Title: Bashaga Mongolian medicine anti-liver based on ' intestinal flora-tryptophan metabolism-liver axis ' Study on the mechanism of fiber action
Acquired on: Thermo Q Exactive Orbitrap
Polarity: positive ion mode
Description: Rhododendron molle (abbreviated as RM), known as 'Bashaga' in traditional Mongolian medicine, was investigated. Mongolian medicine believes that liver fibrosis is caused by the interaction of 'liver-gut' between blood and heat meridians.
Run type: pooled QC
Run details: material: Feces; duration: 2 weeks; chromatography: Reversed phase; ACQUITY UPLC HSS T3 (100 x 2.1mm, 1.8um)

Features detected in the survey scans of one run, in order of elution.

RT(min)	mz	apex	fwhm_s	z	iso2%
3.09	311.1486	7.2e5	17	-	-
3.09	313.1629	6.9e5	8	-	-
3.09	427.2830	6.0e5	70	-	-
3.09	498.2817	5.7e5	11	-	-
3.09	342.2392	5.3e5	11	-	-
3.09	304.1660	5.2e5	8	-	-
3.09	211.1697	5.2e5	8	-	-
3.09	311.1966	5.2e5	17	-	-
3.09	305.1500	5.0e5	25	-	-
3.09	301.0858	4.9e5	15	-	-
3.09	166.9910	4.9e5	63	-	-
3.09	212.1285	4.7e5	13	-	-
3.09	257.0011	4.6e5	8	-	-
3.09	335.1968	4.3e5	13	-	-
3.09	442.2699	4.1e5	8	-	-
3.09	366.2028	3.8e5	25	-	-
3.09	261.1235	3.5e5	27	-	-
3.09	236.1648	3.4e5	21	-	-
3.09	308.1861	3.3e5	21	-	-
3.09	287.1394	3.1e5	13	-	-
3.09	333.1447	2.9e5	15	-	-
3.09	317.1501	2.8e5	15	-	-
3.09	320.1861	2.7e5	11	-	-
3.09	249.0872	2.6e5	6	-	-
3.09	345.0983	2.5e5	8	-	-
3.09	341.2076	2.3e5	11	-	-
3.09	290.1503	2.3e5	13	-	-
3.12	248.1397	2.1e6	8	-	-
3.12	194.1180	1.9e6	8	-	-
3.12	322.2015	1.6e6	10	-	-
3.12	429.2965	1.5e6	17	-	-
3.12	461.2286	1.3e6	6	-	-
3.12	239.1029	1.3e6	11	-	-
3.12	354.1453	1.2e6	6	-	-
3.12	302.2076	1.1e6	11	-	-
3.12	207.1383	1.1e6	13	-	-
3.12	285.1810	1.1e6	11	-	-
3.12	332.2183	9.6e5	11	-	-
3.12	316.2233	7.4e5	15	-	-
3.12	289.1185	7.1e5	8	-	-
3.12	459.2124	6.7e5	10	-	-
3.12	346.2340	6.5e5	10	-	-
3.12	211.1442	6.4e5	8	-	-
3.12	342.2026	6.4e5	11	-	-
3.12	268.1661	5.2e5	17	-	-
3.12	323.1966	5.0e5	11	-	-
3.12	155.9911	5.0e5	70	-	-
3.12	482.2864	4.7e5	23	-	-
3.12	433.3278	3.2e5	27	-	-
3.12	363.1919	3.1e5	8	-	-
3.12	241.1071	3.1e5	32	-	-
3.12	338.2076	3.0e5	36	-	-
3.12	349.1399	2.6e5	11	-	-
3.12	368.2179	2.1e5	19	-	-
3.16	222.0764	1.4e6	10	-	-
3.16	225.1488	1.3e6	15	-	-
3.16	375.1916	5.7e5	13	-	-
3.16	380.2182	4.4e5	15	-	-
3.16	289.1550	4.3e5	30	-	-
3.16	189.1277	3.9e5	40	-	-
3.16	167.9989	3.4e5	46	-	-
3.16	376.2234	2.9e5	8	-	-
3.16	338.1964	2.4e5	25	-	-
3.16	425.2657	2.2e5	23	-	-
3.19	333.1336	1.7e6	10	-	-
3.19	152.9952	1.6e6	63	-	-
3.19	110.5223	1.4e6	40	-	-
3.19	130.1543	1.2e6	8	-	-
3.19	232.1909	1.0e6	8	-	-
3.19	344.2546	1.0e6	8	-	-
3.19	382.1313	9.3e5	8	-	-
3.19	315.1230	8.4e5	21	-	-
3.19	297.1123	7.1e5	6	-	-
3.19	130.1553	6.6e5	10	-	-
3.19	178.0501	5.4e5	15	-	-
3.19	393.2131	4.0e5	10	-	-
3.19	111.9849	4.0e5	80	-	-
3.19	234.1491	3.0e5	17	-	-
3.19	356.2183	2.3e5	25	-	-
3.19	148.1334	2.2e5	13	-	-
3.23	411.2857	1.8e6	27	1	-
3.23	217.1590	1.1e6	6	-	-
3.23	243.1231	1.0e6	21	-	-
3.23	197.0812	1.0e6	8	-	-
3.23	313.1186	8.2e5	10	-	-
3.23	269.1372	7.2e5	10	-	-
3.23	283.1156	7.1e5	13	-	-
3.23	282.1339	6.8e5	8	-	-
3.23	318.1815	6.6e5	10	-	-
3.23	336.1919	6.2e5	15	-	-
3.23	409.2701	5.6e5	23	-	-
3.23	173.1329	5.5e5	34	-	-
3.23	392.2179	4.5e5	15	-	-
3.23	262.1554	4.5e5	10	-	-
3.23	150.0270	3.8e5	19	-	-
3.23	139.0756	3.7e5	53	-	-
3.23	125.0602	3.3e5	19	-	-
3.23	421.3063	2.2e5	8	-	-
3.23	147.1131	2.0e5	8	-	-
3.26	267.1207	2.0e6	8	-	-
3.26	177.1277	2.0e6	8	-	-
3.26	336.2383	1.9e6	13	-	-
3.26	251.1645	1.9e6	17	1	-
3.26	181.1226	1.6e6	10	-	-
3.26	144.1750	1.4e6	8	-	-
3.26	149.1328	1.3e6	10	-	-
3.26	150.0586	1.1e6	8	-	-
3.26	131.0859	1.1e6	29	-	-
3.26	566.4283	1.1e6	13	-	-
3.26	149.0964	9.7e5	27	-	-
3.26	378.2392	7.2e5	8	-	-
3.26	245.1388	6.1e5	8	-	-
3.26	107.0861	4.3e5	34	-	-
3.26	405.2253	4.1e5	10	-	-
3.29	462.2888	1.8e6	8	1	-
3.29	413.3029	1.4e6	53	-	-
3.29	252.1598	1.2e6	8	-	-
3.29	466.2919	9.5e5	19	-	-
3.29	475.3391	8.6e5	10	-	-
3.29	385.2208	8.6e5	23	-	-
3.29	250.1805	8.6e5	10	-	-
3.29	588.4099	6.9e5	8	-	-
3.29	167.1070	6.8e5	25	-	-
3.29	487.3498	5.5e5	8	-	-
3.33	484.3025	2.1e6	13	1	-
3.33	164.5230	2.0e6	11	-	-
3.33	287.0117	1.7e6	8	-	-
3.33	147.1171	1.4e6	15	-	-
3.33	225.1236	9.6e5	10	-	-
3.33	286.2381	8.8e5	8	-	-
3.33	324.0897	8.2e5	11	-	-
3.33	175.1121	6.3e5	32	-	-
3.33	169.0764	6.2e5	11	-	-
3.33	208.0972	6.0e5	13	-	-
3.33	328.0382	5.7e5	11	-	-
3.33	593.2976	4.8e5	13	-	-
3.33	165.1278	4.5e5	32	-	-
3.33	243.1586	4.0e5	23	-	-
3.33	667.2978	3.2e5	25	-	-
3.33	429.2472	2.8e5	17	-	-
3.33	304.1910	2.7e5	10	-	-
3.36	225.1126	2.1e6	8	-	-
3.36	338.0690	2.1e6	6	-	-
3.36	207.1020	1.1e6	13	-	-
3.36	266.1392	1.0e6	8	-	-
3.36	161.0964	1.0e6	13	-	-
3.36	165.0914	9.3e5	15	-	-
3.36	209.1540	8.5e5	21	-	-
3.36	137.0964	8.4e5	34	-	-
3.36	151.1121	8.3e5	17	-	-
3.36	611.3444	6.8e5	8	-	-
3.36	227.1645	6.5e5	13	-	-
3.36	223.1333	5.8e5	34	-	-
3.36	401.1601	5.6e5	15	-	-
3.36	189.0914	5.4e5	25	-	-
3.36	265.1051	5.4e5	15	-	-
3.36	283.1547	4.8e5	17	-	-
3.36	163.1485	4.8e5	17	-	-
3.36	271.1543	4.8e5	38	-	-
3.36	459.3441	4.3e5	8	-	-
3.36	223.0970	4.3e5	29	-	-
3.36	117.0704	4.2e5	30	-	-
3.36	191.0707	2.9e5	11	-	-
3.36	368.2434	2.0e5	17	-	-
3.40	221.1540	1.6e6	38	-	-
3.40	119.0860	1.5e6	13	-	-
3.40	270.0427	1.2e6	6	-	-
3.40	394.2801	1.1e6	11	-	-
3.40	177.1642	1.0e6	13	-	-
3.40	379.3063	8.7e5	11	-	-
3.40	265.1439	7.2e5	34	-	-
3.40	401.2880	6.7e5	11	-	-
3.40	470.2653	6.7e5	8	-	-
3.40	363.2172	5.4e5	40	-	-
3.40	315.1959	5.3e5	45	-	-
3.40	265.1913	4.6e5	11	-	-
3.40	285.1701	3.8e5	8	-	-
3.40	185.1329	3.7e5	38	-	-
3.40	195.1020	3.6e5	32	-	-
3.40	673.2860	3.6e5	19	-	-
3.40	307.2635	2.9e5	8	-	-
3.40	143.0859	2.5e5	17	-	-
3.40	329.1030	2.5e5	8	-	-
3.40	110.5191	2.3e5	51	-	-
3.44	267.1595	2.3e6	11	-	-
3.44	159.1172	2.2e6	11	-	-
3.44	233.1288	1.9e6	8	-	-
3.44	651.3033	1.8e6	8	1	-
3.44	331.1184	1.3e6	13	-	-
3.44	237.1489	1.2e6	28	-	-
3.44	415.3177	1.2e6	28	-	-
3.44	145.1015	1.1e6	34	-	-
3.44	205.1592	1.1e6	13	-	-
3.44	390.2854	1.1e6	8	-	-
3.44	187.1485	1.1e6	19	-	-
3.44	346.2592	1.0e6	11	-	-
3.44	231.1384	9.8e5	19	-	-
3.44	255.1595	9.1e5	23	-	-
3.44	158.1907	8.4e5	13	-	-
3.44	341.1027	7.9e5	15	-	-
3.44	446.2950	7.3e5	11	-	-
3.44	303.1708	7.3e5	15	-	-
3.44	532.2693	5.9e5	15	-	-
3.44	175.1485	5.2e5	40	-	-
3.44	330.2643	4.8e5	19	-	-
3.44	191.1434	4.8e5	38	-	-
3.44	293.1862	4.7e5	11	-	-
3.44	115.0759	4.4e5	11	-	-
3.44	193.1591	4.0e5	49	-	-
3.44	441.3334	3.4e5	17	-	-
3.44	261.1489	3.1e5	38	-	-
3.44	280.1912	3.0e5	8	-	-
3.44	257.1753	3.0e5	13	-	-
3.47	241.1802	1.2e6	8	-	-
3.47	219.0656	1.1e6	13	-	-
3.47	365.1958	8.7e5	21	-	-
3.47	175.0757	8.4e5	11	-	-
3.47	147.0444	3.2e5	28	-	-
3.47	237.0762	2.4e5	11	-	-
3.47	363.2381	2.1e5	8	-	-
3.51	226.1077	1.4e6	13	-	-
3.51	207.0656	8.7e5	11	-	-
3.51	349.2589	8.4e5	15	-	-
3.51	253.1438	8.2e5	23	-	-
3.51	135.0808	4.7e5	53	-	-
3.51	496.3044	4.3e5	8	-	-
3.51	183.1020	4.1e5	59	-	-
3.51	111.5223	3.6e5	38	-	-
3.51	489.3072	2.9e5	13	-	-
3.54	591.3184	2.1e6	11	1	-
3.54	445.2339	1.8e6	8	-	-
3.54	385.0373	1.8e6	8	-	-
3.54	426.0639	1.4e6	11	-	-
3.54	229.1439	1.2e6	11	-	-
3.54	313.2377	1.1e6	13	-	-
3.54	150.0917	1.1e6	11	-	-
3.54	439.3176	1.1e6	15	1	-
3.54	371.2416	1.0e6	19	-	-
3.54	331.2483	9.7e5	13	-	-
3.54	307.1908	9.6e5	28	1	-
3.54	327.2321	9.0e5	11	-	-
3.54	241.1437	8.6e5	11	-	-
3.54	149.0601	7.7e5	15	-	-
3.54	235.1332	7.3e5	40	-	-
3.54	389.1602	7.3e5	8	-	-
3.54	317.2114	6.7e5	36	-	-
3.54	168.1023	6.6e5	8	-	-
3.54	335.1858	6.2e5	11	-	-
3.54	181.0862	5.7e5	51	-	-
3.54	288.2173	5.6e5	8	-	-
3.54	371.1498	5.1e5	8	-	-
3.54	133.0652	4.0e5	40	-	-
3.54	371.1135	3.9e5	13	-	-
3.54	347.1859	3.9e5	23	-	-
3.54	123.0809	3.9e5	51	-	-
3.54	367.2485	3.7e5	57	-	-
3.54	299.1853	3.7e5	30	-	-
3.54	299.2008	3.6e5	38	-	-
3.54	121.0653	3.4e5	34	-	-
3.54	415.2668	3.1e5	21	-	-
3.54	416.3012	3.1e5	11	-	-
3.54	155.1070	3.0e5	44	-	-
3.54	337.1635	2.7e5	17	-	-
3.54	293.1378	2.7e5	30	-	-
3.54	157.1015	2.5e5	55	-	-
3.54	129.0703	2.3e5	44	-	-
3.58	137.0600	1.5e6	32	-	-
3.58	295.2272	1.5e6	21	1	-
3.58	430.3169	1.4e6	11	-	-
3.58	197.0813	1.3e6	8	-	-
3.58	621.2930	1.2e6	11	-	-
3.58	251.1282	1.2e6	11	-	-
3.58	383.2050	1.1e6	13	-	-
3.58	448.2806	1.0e6	8	-	-
3.58	151.0757	9.7e5	11	-	-
3.58	413.2520	8.8e5	17	-	-
3.58	398.3099	7.8e5	13	-	-
3.58	325.2013	7.3e5	30	-	-
3.58	432.2966	7.2e5	11	-	-
3.58	336.2535	7.2e5	8	-	-
3.58	289.1802	6.6e5	21	-	-
3.58	273.1853	6.6e5	36	-	-
3.58	453.2977	6.4e5	15	-	-
3.58	427.2314	5.6e5	13	-	-
3.58	339.1797	5.3e5	25	-	-
3.58	297.1693	5.3e5	43	-	-
3.58	407.2056	4.8e5	17	-	-
3.58	263.1645	4.7e5	49	-	-
3.58	273.1687	4.5e5	13	-	-
3.58	368.2141	4.3e5	30	-	-
3.58	463.3055	4.3e5	34	-	-
3.58	249.1852	4.3e5	36	-	-
3.58	177.0914	4.2e5	32	-	-
3.58	217.1227	4.2e5	42	-	-
3.58	407.1706	4.0e5	11	-	-
3.58	443.2795	3.9e5	43	-	-
3.58	205.1227	3.9e5	38	-	-
3.58	321.1696	3.7e5	28	-	-
3.58	425.3046	3.7e5	38	-	-
3.58	153.0913	3.5e5	68	-	-
3.58	345.2277	3.4e5	30	-	-
3.58	465.3219	3.4e5	28	-	-
3.58	425.2155	3.3e5	21	-	-
3.58	627.3391	3.2e5	15	-	-
3.58	461.2896	3.2e5	45	-	-
3.58	469.2937	3.2e5	26	-	-
3.58	399.1446	3.1e5	19	-	-
3.58	343.2116	3.0e5	36	-	-
3.58	261.1853	3.0e5	30	-	-
3.58	329.2118	3.0e5	36	-	-
3.58	293.1751	2.7e5	26	-	-
3.58	161.0600	2.6e5	40	-	-
3.58	357.2638	2.5e5	26	-	-
3.61	391.1392	2.2e6	9	-	-
3.61	284.0584	2.2e6	9	-	-
3.61	413.1212	1.7e6	9	-	-
3.61	275.2010	1.7e6	15	1	-
3.61	347.2433	1.3e6	11	-	-
3.61	329.2325	1.1e6	15	-	-
3.61	435.1658	9.1e5	6	-	-
3.61	249.1125	8.2e5	28	-	-
3.61	349.2015	8.0e5	21	-	-
3.61	265.1802	7.8e5	23	-	-
3.61	445.2952	7.8e5	41	-	-
3.61	472.2439	7.3e5	11	-	-
3.61	417.1551	7.3e5	9	-	-
3.61	315.2323	5.8e5	15	-	-
3.61	355.2485	5.7e5	25	-	-
3.61	399.2724	5.7e5	17	-	-
3.61	327.1597	5.5e5	13	-	-
3.61	247.1333	5.2e5	28	-	-
3.61	273.2216	4.8e5	32	-	-
3.61	345.1340	4.8e5	11	-	-
3.61	125.0965	4.8e5	13	-	-
3.61	395.2416	4.6e5	34	-	-
3.61	303.2322	4.5e5	41	-	-
3.61	331.1907	4.3e5	36	-	-
3.61	245.1540	3.8e5	25	-	-
3.61	209.0812	3.8e5	53	-	-
3.61	171.1019	3.8e5	21	-	-
3.61	457.2952	3.7e5	52	-	-
3.61	477.3212	3.4e5	32	-	-
3.61	153.0549	3.3e5	17	-	-
3.61	281.1386	3.1e5	25	-	-
3.61	357.2061	2.6e5	30	-	-
3.61	287.1647	2.6e5	17	-	-
3.61	425.2685	2.5e5	19	-	-
3.61	219.1020	2.4e5	23	-	-
3.65	299.0919	2.3e6	6	-	-
3.65	417.3325	2.3e6	15	1	-
3.65	355.1182	1.3e6	9	-	-
3.65	319.2272	8.5e5	15	-	-
3.65	476.3008	8.1e5	9	-	-
3.65	247.1697	6.9e5	17	-	-
3.65	331.2272	5.8e5	38	-	-
3.65	905.3947	5.1e5	15	-	-
3.65	347.2223	5.1e5	36	-	-
3.65	283.1907	4.9e5	15	-	-
3.65	219.1747	4.9e5	26	-	-
3.65	147.0807	4.6e5	44	-	-
3.65	301.2166	4.0e5	17	-	-
3.65	109.1018	3.7e5	44	-	-
3.65	430.2262	3.6e5	15	-	-
3.65	883.4130	3.5e5	13	-	-
3.65	375.2649	3.4e5	28	-	-
3.65	123.1172	3.3e5	47	-	-
3.65	305.1754	3.3e5	32	-	-
3.65	359.2218	3.1e5	39	-	-
3.68	494.3114	1.6e6	9	-	-
3.68	321.1811	1.4e6	9	-	-
3.68	219.1384	1.3e6	30	-	-
3.68	251.2009	1.2e6	11	-	-
3.68	463.1845	1.2e6	6	-	-
3.68	421.1498	1.1e6	11	-	-
3.68	337.2377	1.0e6	19	-	-
3.68	351.2168	9.1e5	47	-	-
3.68	333.2064	8.9e5	47	1	-
3.68	321.2426	8.8e5	38	-	-
3.68	443.1318	8.1e5	6	-	-
3.68	323.2584	7.1e5	30	-	-
3.68	421.3066	6.8e5	19	-	-
3.68	653.3072	6.3e5	9	-	-
3.68	281.1752	6.2e5	38	-	-
3.68	467.2766	6.0e5	13	-	-
3.68	323.1854	5.0e5	38	-	-
3.68	305.2477	4.8e5	36	-	-
3.68	424.1969	4.4e5	11	-	-
3.68	376.2120	4.4e5	11	-	-
3.68	459.3110	4.2e5	34	-	-
3.68	421.2587	4.0e5	21	-	-
3.68	225.0760	3.9e5	32	-	-
3.68	449.3267	3.7e5	43	-	-
3.68	409.2206	3.6e5	28	-	-
3.68	297.2217	3.5e5	13	-	-
3.68	341.1956	3.4e5	34	-	-
3.68	263.1283	3.4e5	36	-	-
3.68	433.2205	3.2e5	26	-	-
3.68	271.2061	3.1e5	43	-	-
3.68	563.3554	3.1e5	17	-	-
3.68	107.0498	3.0e5	36	-	-
